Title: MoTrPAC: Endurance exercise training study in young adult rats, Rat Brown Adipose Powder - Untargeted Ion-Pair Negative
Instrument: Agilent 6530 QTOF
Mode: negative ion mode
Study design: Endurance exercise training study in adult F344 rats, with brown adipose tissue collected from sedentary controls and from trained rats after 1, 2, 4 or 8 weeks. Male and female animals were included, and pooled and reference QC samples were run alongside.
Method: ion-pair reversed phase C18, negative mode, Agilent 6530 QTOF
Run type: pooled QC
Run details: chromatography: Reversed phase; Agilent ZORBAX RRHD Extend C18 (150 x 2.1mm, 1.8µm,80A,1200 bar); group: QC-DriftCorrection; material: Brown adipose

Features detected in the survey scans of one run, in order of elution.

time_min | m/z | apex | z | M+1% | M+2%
6.60 | 774.934 | 2.2e3 | - | - | -
6.60 | 845.030 | 2.1e3 | - | - | -
6.60 | 764.986 | 2.1e3 | - | - | -
6.62 | 316.980 | 6.7e3 | - | - | -
6.62 | 407.173 | 4.9e3 | - | - | -
6.62 | 476.957 | 4.0e3 | - | - | -
6.62 | 767.105 | 3.8e3 | - | - | -
6.62 | 605.049 | 3.7e3 | - | - | -
6.62 | 780.952 | 3.5e3 | - | - | -
6.62 | 431.150 | 3.3e3 | - | - | -
6.62 | 491.113 | 3.2e3 | - | - | -
6.62 | 611.144 | 2.9e3 | - | - | -
6.62 | 391.082 | 2.8e3 | - | - | -
6.62 | 682.975 | 2.6e3 | - | - | -
6.62 | 412.951 | 2.4e3 | - | - | -
6.62 | 887.054 | 2.3e3 | - | - | -
6.62 | 621.019 | 2.3e3 | - | - | -
6.62 | 589.077 | 2.3e3 | - | - | -
6.62 | 392.964 | 2.3e3 | - | - | -
6.62 | 225.064 | 2.2e3 | - | - | -
6.62 | 473.085 | 2.2e3 | - | - | -
6.62 | 783.069 | 2.2e3 | - | - | -
6.62 | 545.045 | 2.1e3 | - | - | -
6.64 | 285.087 | 9.9e3 | 1 | 18 | 35
6.64 | 130.945 | 9.2e3 | - | - | -
6.64 | 443.074 | 8.0e3 | - | - | -
6.64 | 509.084 | 5.7e3 | - | - | -
6.64 | 429.155 | 5.2e3 | - | - | -
6.64 | 379.045 | 4.8e3 | - | - | -
6.64 | 323.042 | 4.6e3 | - | - | -
6.64 | 271.037 | 4.5e3 | - | - | -
6.64 | 367.089 | 3.5e3 | - | - | -
6.64 | 583.061 | 3.3e3 | - | - | -
6.64 | 374.991 | 3.1e3 | - | - | -
6.64 | 92.928 | 2.9e3 | - | - | -
6.64 | 449.092 | 2.8e3 | - | - | -
6.64 | 460.981 | 2.4e3 | - | - | -
6.64 | 445.067 | 2.1e3 | - | - | -
6.65 | 59.015 | 6.9e3 | - | - | -
6.65 | 381.009 | 6.8e3 | - | - | -
6.65 | 141.017 | 6.1e3 | - | - | -
6.65 | 299.006 | 5.9e3 | - | - | -
6.65 | 249.055 | 5.9e3 | - | - | -
6.65 | 381.037 | 5.0e3 | - | - | -
6.65 | 132.924 | 3.5e3 | - | - | -
6.65 | 99.926 | 2.9e3 | - | - | -
6.65 | 307.068 | 2.5e3 | - | - | -
6.65 | 421.013 | 2.5e3 | - | - | -
6.65 | 100.934 | 2.3e3 | - | - | -
6.65 | 481.030 | 2.3e3 | - | - | -
6.65 | 346.055 | 2.2e3 | - | - | -
6.65 | 456.997 | 2.1e3 | - | - | -
6.67 | 520.997 | 3.4e3 | - | - | -
6.67 | 461.047 | 3.3e3 | - | - | -
6.67 | 505.003 | 3.2e3 | - | - | -
6.69 | 550.998 | 6.2e3 | - | - | -
6.69 | 397.080 | 4.9e3 | - | - | -
6.69 | 290.966 | 4.8e3 | - | - | -
6.69 | 421.070 | 4.4e3 | - | - | -
6.69 | 475.000 | 3.9e3 | - | - | -
6.69 | 422.956 | 2.4e3 | - | - | -
6.69 | 514.980 | 2.3e3 | - | - | -
6.70 | 350.979 | 9.7e3 | - | - | -
6.70 | 386.985 | 9.6e3 | - | - | -
6.70 | 253.010 | 8.5e3 | 1 | 10 | -
6.70 | 713.048 | 6.0e3 | - | - | -
6.70 | 647.016 | 5.2e3 | - | - | -
6.70 | 274.992 | 4.6e3 | - | - | -
6.70 | 907.044 | 3.5e3 | - | - | -
6.70 | 335.013 | 3.4e3 | - | - | -
6.70 | 834.995 | 3.3e3 | - | - | -
6.70 | 437.057 | 3.3e3 | - | - | -
6.70 | 672.943 | 3.1e3 | - | - | -
6.70 | 1126.967 | 2.8e3 | - | - | -
6.70 | 401.023 | 2.8e3 | - | - | -
6.70 | 1028.987 | 2.6e3 | - | - | -
6.70 | 866.939 | 2.1e3 | - | - | -
6.72 | 819.028 | 9.1e3 | 1 | 33 | -
6.72 | 268.978 | 7.8e3 | - | - | -
6.72 | 656.974 | 4.7e3 | - | - | -
6.72 | 1007.009 | 4.5e3 | - | - | -
6.72 | 1013.022 | 4.2e3 | - | - | -
6.72 | 844.955 | 3.7e3 | - | - | -
6.72 | 464.925 | 3.7e3 | - | - | -
6.72 | 885.063 | 3.5e3 | - | - | -
6.72 | 1079.058 | 3.3e3 | - | - | -
6.72 | 850.971 | 3.2e3 | - | - | -
6.72 | 641.002 | 3.2e3 | - | - | -
6.72 | 1038.950 | 3.2e3 | - | - | -
6.72 | 478.946 | 3.1e3 | - | - | -
6.72 | 1104.988 | 3.0e3 | 1 | 53 | 71
6.72 | 447.007 | 2.3e3 | - | - | -
6.72 | 570.282 | 2.2e3 | - | - | -
6.74 | 570.954 | 1.0e4 | - | - | -
6.74 | 1179.019 | 7.6e3 | 1 | 35 | -
6.74 | 328.997 | 6.8e3 | - | - | -
6.74 | 985.026 | 6.8e3 | - | - | -
6.74 | 1185.036 | 6.7e3 | 1 | 36 | -
6.74 | 574.965 | 6.1e3 | - | - | -
6.74 | 572.953 | 4.8e3 | - | - | -
6.74 | 467.901 | 4.0e3 | - | - | -
6.74 | 1163.053 | 4.0e3 | - | - | -
6.74 | 468.901 | 3.8e3 | - | - | -
6.74 | 813.013 | 3.7e3 | - | - | -
6.74 | 1157.035 | 3.5e3 | - | - | -
6.74 | 298.886 | 2.2e3 | - | - | -
6.75 | 398.941 | 1.1e4 | 1 | 12 | -
6.75 | 634.993 | 9.8e3 | - | - | -
6.75 | 742.968 | 9.7e3 | 1 | 19 | 46
6.75 | 925.007 | 8.6e3 | - | - | -
6.75 | 1112.989 | 7.9e3 | - | - | -
6.75 | 914.981 | 7.7e3 | - | - | -
6.75 | 828.989 | 7.7e3 | 1 | 25 | -
6.75 | 1108.977 | 7.7e3 | 1 | 27 | 60
6.75 | 286.948 | 7.6e3 | - | - | -
6.75 | 250.974 | 6.6e3 | - | - | -
6.75 | 1016.969 | 5.7e3 | 1 | 31 | -
6.75 | 470.901 | 5.4e3 | - | - | -
6.75 | 936.963 | 5.2e3 | 1 | 20 | 51
6.75 | 1022.984 | 5.0e3 | 1 | 20 | -
6.75 | 380.977 | 4.2e3 | - | - | -
6.75 | 822.971 | 4.1e3 | - | - | -
6.75 | 1083.987 | 4.0e3 | - | - | -
6.75 | 994.986 | 3.7e3 | - | - | -
6.75 | 1194.996 | 3.7e3 | 1 | 49 | 75
6.75 | 1188.985 | 3.6e3 | - | - | -
6.75 | 458.961 | 3.5e3 | - | - | -
6.75 | 288.943 | 3.5e3 | - | - | -
6.75 | 1001.001 | 3.5e3 | - | - | -
6.75 | 764.950 | 3.2e3 | - | - | -
6.75 | 650.960 | 3.1e3 | - | - | -
6.75 | 666.059 | 3.1e3 | - | - | -
6.75 | 1034.945 | 2.9e3 | 1 | 38 | -
6.75 | 642.915 | 2.8e3 | - | - | -
6.75 | 469.901 | 2.7e3 | - | - | -
6.75 | 1119.000 | 2.7e3 | 1 | 41 | -
6.75 | 534.188 | 2.6e3 | - | - | -
6.75 | 840.942 | 2.6e3 | - | - | -
6.75 | 466.904 | 2.4e3 | - | - | -
6.75 | 472.904 | 2.4e3 | - | - | -
6.75 | 636.929 | 2.1e3 | - | - | -
6.77 | 746.979 | 8.6e3 | 1 | 19 | -
6.77 | 341.008 | 5.1e3 | - | - | -
6.77 | 592.936 | 4.2e3 | - | - | -
6.77 | 1130.958 | 4.1e3 | 1 | 41 | 54
6.77 | 1134.974 | 2.5e3 | - | - | -
6.79 | 502.988 | 6.8e3 | - | - | -
6.79 | 940.975 | 4.4e3 | - | - | -
6.79 | 752.995 | 3.9e3 | - | - | -
6.79 | 580.982 | 2.6e3 | - | - | -
6.79 | 768.961 | 2.4e3 | - | - | -
6.80 | 373.023 | 9.0e3 | - | - | -
6.80 | 332.970 | 6.1e3 | - | - | -
6.80 | 524.970 | 3.6e3 | - | - | -
6.80 | 313.004 | 3.3e3 | - | - | -
6.80 | 679.009 | 2.9e3 | - | - | -
6.80 | 504.985 | 2.4e3 | - | - | -
6.80 | 946.991 | 2.3e3 | - | - | -
6.82 | 367.054 | 1.1e4 | - | - | -
6.82 | 491.032 | 1.0e4 | - | - | -
6.82 | 379.039 | 7.6e3 | - | - | -
6.82 | 435.021 | 7.2e3 | 1 | 17 | -
6.82 | 395.004 | 6.0e3 | - | - | -
6.82 | 506.998 | 5.1e3 | - | - | -
6.82 | 445.050 | 5.1e3 | - | - | -
6.82 | 218.982 | 4.6e3 | - | - | -
6.82 | 482.102 | 4.3e3 | - | - | -
6.82 | 265.003 | 3.8e3 | - | - | -
6.82 | 611.045 | 3.6e3 | - | - | -
6.82 | 352.957 | 3.4e3 | - | - | -
6.82 | 319.017 | 3.4e3 | - | - | -
6.82 | 513.014 | 3.0e3 | - | - | -
6.82 | 410.980 | 2.4e3 | - | - | -
6.84 | 263.007 | 1.1e4 | - | - | -
6.84 | 349.081 | 9.0e3 | - | - | -
6.84 | 439.031 | 6.7e3 | - | - | -
6.84 | 261.029 | 5.6e3 | - | - | -
6.84 | 387.057 | 3.6e3 | - | - | -
6.84 | 499.052 | 2.9e3 | - | - | -
6.85 | 388.001 | 7.7e3 | - | - | -
6.87 | 268.935 | 2.1e3 | - | - | -
6.89 | 652.007 | 8.9e3 | - | - | -
6.89 | 1001.995 | 8.8e3 | - | - | -
6.89 | 501.993 | 5.2e3 | - | - | -
6.89 | 388.942 | 3.9e3 | - | - | -
6.89 | 977.010 | 2.8e3 | - | - | -
6.89 | 948.943 | 2.6e3 | - | - | -
6.90 | 485.970 | 1.0e4 | - | - | -
6.90 | 986.033 | 6.7e3 | 1 | 40 | -
6.90 | 981.019 | 5.9e3 | 1 | 55 | -
6.90 | 343.976 | 4.2e3 | - | - | -
6.90 | 441.932 | 3.9e3 | - | - | -
6.90 | 426.966 | 3.1e3 | - | - | -
6.90 | 665.968 | 2.7e3 | - | - | -
6.95 | 462.034 | 6.6e3 | - | - | -
6.95 | 472.062 | 3.6e3 | - | - | -
6.95 | 268.976 | 3.2e3 | - | - | -
6.95 | 382.052 | 3.0e3 | - | - | -
6.97 | 310.102 | 5.5e3 | - | - | -
6.97 | 301.969 | 3.4e3 | - | - | -
6.97 | 460.133 | 3.2e3 | - | - | -
6.97 | 335.010 | 2.1e3 | - | - | -
6.99 | 78.960 | 6.5e3 | - | - | -
6.99 | 110.986 | 4.5e3 | - | - | -
6.99 | 304.982 | 3.6e3 | - | - | -
6.99 | 255.984 | 2.8e3 | - | - | -
6.99 | 482.115 | 2.4e3 | - | - | -
7.00 | 96.970 | 6.6e3 | - | - | -
7.00 | 372.961 | 4.5e3 | - | - | -
7.00 | 296.974 | 4.0e3 | - | - | -
7.00 | 274.991 | 3.9e3 | - | - | -
7.00 | 454.963 | 3.2e3 | - | - | -
7.00 | 253.010 | 3.1e3 | - | - | -
7.00 | 556.969 | 3.0e3 | - | - | -
7.00 | 446.097 | 2.7e3 | - | - | -
7.02 | 350.978 | 6.0e3 | - | - | -
7.02 | 290.960 | 5.6e3 | - | - | -
7.02 | 432.980 | 3.9e3 | - | - | -
7.02 | 100.934 | 2.9e3 | - | - | -
7.02 | 350.110 | 2.7e3 | - | - | -
7.02 | 536.963 | 2.1e3 | - | - | -
7.02 | 460.971 | 2.1e3 | - | - | -
7.04 | 356.994 | 4.1e3 | - | - | -
7.04 | 390.932 | 2.8e3 | - | - | -
7.04 | 520.994 | 2.7e3 | - | - | -
7.04 | 310.203 | 2.1e3 | - | - | -
7.05 | 229.013 | 4.1e3 | - | - | -
7.05 | 580.986 | 3.2e3 | 1 | 43 | -
7.05 | 456.995 | 3.0e3 | - | - | -
7.05 | 311.015 | 2.8e3 | - | - | -
7.05 | 540.969 | 2.3e3 | - | - | -
7.05 | 490.986 | 2.2e3 | - | - | -
7.07 | 219.979 | 2.8e3 | - | - | -
7.07 | 176.989 | 2.8e3 | - | - | -
7.07 | 134.895 | 2.4e3 | - | - | -
7.07 | 236.948 | 2.4e3 | - | - | -
7.09 | 276.942 | 5.2e3 | - | - | -
7.09 | 474.967 | 3.5e3 | - | - | -
7.09 | 143.992 | 3.3e3 | - | - | -
7.09 | 438.994 | 3.1e3 | - | - | -
7.09 | 514.982 | 2.9e3 | - | - | -
7.09 | 522.965 | 2.8e3 | - | - | -
7.09 | 469.029 | 2.1e3 | - | - | -
7.10 | 340.997 | 8.4e3 | 1 | 16 | -
7.10 | 505.002 | 7.2e3 | 1 | 21 | -
7.10 | 463.013 | 7.1e3 | - | - | -
7.10 | 305.023 | 6.1e3 | - | - | -
7.10 | 132.924 | 6.0e3 | - | - | -
7.10 | 480.986 | 5.7e3 | - | - | -
7.10 | 498.983 | 5.2e3 | - | - | -
7.10 | 316.980 | 5.0e3 | - | - | -
7.10 | 358.947 | 4.7e3 | - | - | -
7.10 | 516.955 | 3.7e3 | 1 | 42 | 62
7.10 | 416.982 | 3.5e3 | - | - | -
7.10 | 115.921 | 3.4e3 | - | - | -
7.10 | 587.003 | 3.2e3 | - | - | -
7.10 | 482.982 | 3.0e3 | - | - | -
7.10 | 243.028 | 3.0e3 | - | - | -
7.10 | 347.012 | 2.8e3 | - | - | -
7.10 | 598.959 | 2.7e3 | - | - | -
7.10 | 334.978 | 2.5e3 | - | - | -
7.10 | 604.972 | 2.3e3 | - | - | -
7.10 | 329.000 | 2.2e3 | - | - | -
7.12 | 398.983 | 7.2e3 | - | - | -
7.12 | 374.992 | 5.6e3 | - | - | -
7.12 | 387.025 | 4.7e3 | - | - | -
7.12 | 282.958 | 4.0e3 | - | - | -
7.12 | 440.963 | 3.9e3 | - | - | -
7.12 | 714.166 | 3.7e3 | - | - | -
7.12 | 223.020 | 3.2e3 | - | - | -
7.12 | 400.977 | 3.1e3 | - | - | -
7.12 | 434.951 | 3.1e3 | - | - | -
7.12 | 200.955 | 2.2e3 | - | - | -
7.14 | 119.947 | 3.6e3 | - | - | -
7.14 | 178.018 | 3.3e3 | - | - | -
7.14 | 418.969 | 2.2e3 | - | - | -
7.15 | 319.044 | 9.0e3 | - | - | -
7.15 | 774.098 | 7.1e3 | 1 | 35 | -
7.15 | 1086.139 | 5.2e3 | 1 | 40 | -
7.15 | 906.135 | 3.5e3 | - | - | -
7.15 | 856.098 | 3.3e3 | - | - | -
7.15 | 783.062 | 3.1e3 | - | - | -
7.15 | 270.934 | 2.9e3 | - | - | -
7.15 | 686.088 | 2.6e3 | - | - | -
7.15 | 832.099 | 2.5e3 | - | - | -
7.15 | 864.125 | 2.2e3 | - | - | -
7.17 | 576.031 | 8.9e3 | 1 | 24 | -
7.17 | 698.078 | 8.4e3 | - | - | -
7.17 | 892.120 | 7.5e3 | 1 | 35 | -
7.17 | 963.155 | 3.0e3 | - | - | -
7.17 | 551.044 | 2.6e3 | - | - | -
7.17 | 969.185 | 2.1e3 | - | - | -
7.18 | 982.152 | 9.1e3 | 1 | 42 | 17
7.18 | 408.012 | 3.1e3 | - | - | -
7.18 | 960.591 | 2.2e3 | 1 | 75 | -
7.18 | 356.059 | 2.2e3 | - | - | -
7.20 | 673.093 | 4.3e3 | - | - | -
7.20 | 951.605 | 2.5e3 | 2 | 78 | -
7.20 | 60.267 | 2.4e3 | - | - | -
7.23 | 1012.631 | 9.4e3 | 2 | 76 | -
7.23 | 638.024 | 7.1e3 | 1 | 22 | -
7.23 | 700.075 | 3.9e3 | 1 | 30 | -
7.23 | 655.995 | 2.7e3 | - | - | -
7.25 | 720.054 | 1.1e4 | - | - | -
7.25 | 1015.638 | 9.7e3 | 2 | 83 | -
7.25 | 954.615 | 5.6e3 | 2 | 89 | -
7.25 | 722.060 | 4.5e3 | 1 | 33 | -
7.25 | 603.049 | 4.5e3 | - | - | -
7.25 | 922.132 | 4.3e3 | 1 | 44 | -
7.25 | 1064.626 | 4.2e3 | 2 | 67 | -
7.25 | 559.028 | 3.5e3 | 2 | 52 | -
7.25 | 578.026 | 3.5e3 | - | - | -
7.25 | 1023.621 | 3.3e3 | 2 | 85 | -
7.25 | 820.090 | 3.1e3 | - | - | -
7.25 | 962.598 | 2.6e3 | 2 | 84 | -
7.25 | 943.621 | 2.4e3 | 2 | 113 | -
7.25 | 673.594 | 2.4e3 | - | - | -
7.25 | 880.031 | 2.4e3 | - | - | -
7.25 | 346.056 | 2.3e3 | - | - | -
7.25 | 778.042 | 2.2e3 | - | - | -
7.25 | 718.022 | 2.1e3 | - | - | -
7.27 | 782.061 | 9.8e3 | 1 | 32 | 13
7.27 | 726.042 | 4.9e3 | - | - | -
7.27 | 802.027 | 3.5e3 | - | - | -
7.27 | 793.171 | 2.6e3 | 1 | 40 | -
7.27 | 800.025 | 2.4e3 | 1 | 36 | -
7.27 | 798.027 | 2.1e3 | - | - | -
7.28 | 1108.115 | 2.7e3 | - | - | -
7.30 | 1105.108 | 2.2e3 | - | - | -
7.32 | 1023.100 | 2.6e3 | - | - | -
7.32 | 237.951 | 2.4e3 | - | - | -
7.32 | 319.954 | 2.3e3 | - | - | -
7.33 | 407.023 | 7.9e3 | 1 | 22 | -
7.33 | 645.096 | 5.7e3 | - | - | -
7.33 | 219.978 | 5.4e3 | - | - | -
7.33 | 421.969 | 3.6e3 | - | - | -
7.33 | 667.078 | 2.4e3 | - | - | -
7.35 | 404.047 | 6.1e3 | - | - | -
7.35 | 301.980 | 3.4e3 | - | - | -
7.35 | 421.973 | 3.1e3 | - | - | -
7.35 | 429.006 | 3.1e3 | - | - | -
7.35 | 385.039 | 2.7e3 | - | - | -
7.35 | 343.969 | 2.5e3 | - | - | -
7.35 | 343.996 | 2.3e3 | - | - | -
7.35 | 502.015 | 2.3e3 | - | - | -
7.37 | 426.027 | 5.1e3 | - | - | -
7.37 | 143.992 | 5.0e3 | - | - | -
7.37 | 425.973 | 3.2e3 | - | - | -
7.37 | 420.017 | 3.1e3 | - | - | -
7.37 | 383.984 | 3.0e3 | - | - | -
7.37 | 508.030 | 2.5e3 | - | - | -
7.37 | 501.957 | 2.3e3 | - | - | -
7.38 | 358.948 | 4.8e3 | - | - | -
7.38 | 440.962 | 4.5e3 | - | - | -
7.38 | 259.023 | 4.1e3 | - | - | -
7.38 | 344.026 | 3.2e3 | - | - | -
7.38 | 540.972 | 2.3e3 | - | - | -
7.40 | 59.015 | 1.1e4 | - | - | -
7.40 | 340.995 | 8.3e3 | 1 | 17 | -
7.40 | 392.966 | 3.8e3 | - | - | -
7.40 | 176.989 | 3.6e3 | - | - | -
7.40 | 482.986 | 3.1e3 | - | - | -
7.40 | 522.966 | 3.1e3 | - | - | -
7.40 | 382.013 | 3.0e3 | - | - | -
7.40 | 545.016 | 2.6e3 | - | - | -
7.42 | 505.000 | 1.0e4 | - | - | -
7.42 | 463.012 | 9.1e3 | - | - | -
7.42 | 498.984 | 7.3e3 | 1 | 16 | -
7.42 | 480.985 | 6.1e3 | - | - | -
7.42 | 276.942 | 4.8e3 | - | - | -
7.42 | 516.956 | 4.4e3 | 1 | 26 | 56
7.42 | 434.952 | 4.0e3 | 1 | 29 | 43
7.42 | 587.002 | 3.9e3 | 1 | 25 | -
7.42 | 556.969 | 3.5e3 | - | - | -
7.42 | 347.013 | 3.4e3 | - | - | -
7.42 | 507.976 | 2.7e3 | - | - | -
7.42 | 546.985 | 2.2e3 | - | - | -
7.43 | 416.981 | 4.2e3 | - | - | -
7.43 | 580.987 | 3.9e3 | - | - | -
7.43 | 171.987 | 3.5e3 | - | - | -
7.43 | 469.029 | 3.4e3 | - | - | -
7.43 | 400.978 | 2.8e3 | - | - | -
7.43 | 476.963 | 2.5e3 | - | - | -
7.43 | 526.980 | 2.3e3 | - | - | -
7.43 | 622.974 | 2.3e3 | - | - | -
7.43 | 173.014 | 2.2e3 | - | - | -
7.43 | 300.010 | 2.2e3 | - | - | -
7.43 | 218.006 | 2.1e3 | - | - | -
7.43 | 215.922 | 2.1e3 | - | - | -
7.43 | 258.991 | 2.1e3 | - | - | -
7.43 | 700.118 | 2.1e3 | - | - | -
7.45 | 169.013 | 3.6e3 | - | - | -
7.45 | 327.000 | 3.4e3 | - | - | -
7.45 | 532.993 | 2.4e3 | - | - | -
7.47 | 466.987 | 3.7e3 | - | - | -
7.48 | 349.013 | 3.4e3 | - | - | -
7.48 | 442.976 | 2.9e3 | - | - | -
7.48 | 506.999 | 2.4e3 | - | - | -
7.48 | 318.974 | 2.2e3 | - | - | -
7.50 | 189.009 | 5.1e3 | - | - | -
